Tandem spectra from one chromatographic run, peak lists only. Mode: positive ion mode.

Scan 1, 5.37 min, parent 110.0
101.0 100

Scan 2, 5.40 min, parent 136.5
116.9 100 | 117.0 34 | 120.0 32 | 121.1 60 | 125.0 34 | 126.0 36 | 134.0 80 | 134.5 34 | 134.9 61 | 136.1 46

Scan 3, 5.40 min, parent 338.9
162.1 55 | 186.9 66 | 195.4 56 | 259.4 57 | 269.4 52 | 278.9 80 | 290.9 66 | 291.4 78 | 308.9 55 | 320.9 100

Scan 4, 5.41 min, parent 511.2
141.0 10 | 144.1 12 | 181.1 13 | 343.9 11 | 353.8 12 | 355.5 12 | 402.8 10 | 418.5 14 | 439.3 13 | 511.2 100

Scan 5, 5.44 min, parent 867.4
120.1 3 | 172.1 3 | 249.1 4 | 355.2 4 | 453.2 100 | 454.1 4 | 454.2 28 | 455.2 18 | 456.2 7 | 664.4 3

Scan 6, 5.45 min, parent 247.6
99.0 20 | 107.1 100 | 119.1 28 | 135.1 83 | 143.0 27 | 156.0 22 | 159.0 23 | 169.6 19 | 177.0 18 | 191.0 21

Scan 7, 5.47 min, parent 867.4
209.1 23 | 295.1 24 | 414.7 24 | 453.2 100 | 454.2 36 | 455.2 36 | 611.0 30 | 713.9 26 | 780.3 26 | 822.5 23

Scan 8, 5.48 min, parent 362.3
260.9 28 | 261.9 29 | 265.9 28 | 268.4 31 | 270.2 100 | 271.2 44 | 279.2 27 | 296.9 29 | 327.9 30 | 362.3 39

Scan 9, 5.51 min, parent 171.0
111.0 32 | 113.0 23 | 116.9 81 | 117.9 26 | 134.9 48 | 150.0 35 | 153.0 100 | 154.1 29 | 162.1 41 | 171.0 35

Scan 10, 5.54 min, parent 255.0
77.3 41 | 136.9 100 | 147.1 36 | 176.9 64 | 184.9 60 | 191.9 35 | 198.9 77 | 207.9 39 | 221.9 39 | 237.0 51

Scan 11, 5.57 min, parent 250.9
141.0 39 | 162.9 40 | 173.9 36 | 191.9 34 | 205.5 45 | 207.0 32 | 214.9 32 | 216.9 40 | 228.9 36 | 234.9 100

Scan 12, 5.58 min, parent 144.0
79.8 34 | 85.0 40 | 98.0 50 | 103.1 35 | 116.0 100 | 118.1 42 | 121.9 48 | 132.0 49 | 134.9 56

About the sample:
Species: Homo sapiens
MS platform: maXis
Preparation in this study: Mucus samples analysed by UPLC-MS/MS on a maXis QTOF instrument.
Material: sinus mucus
Project: CF sinusitis samples
Accession: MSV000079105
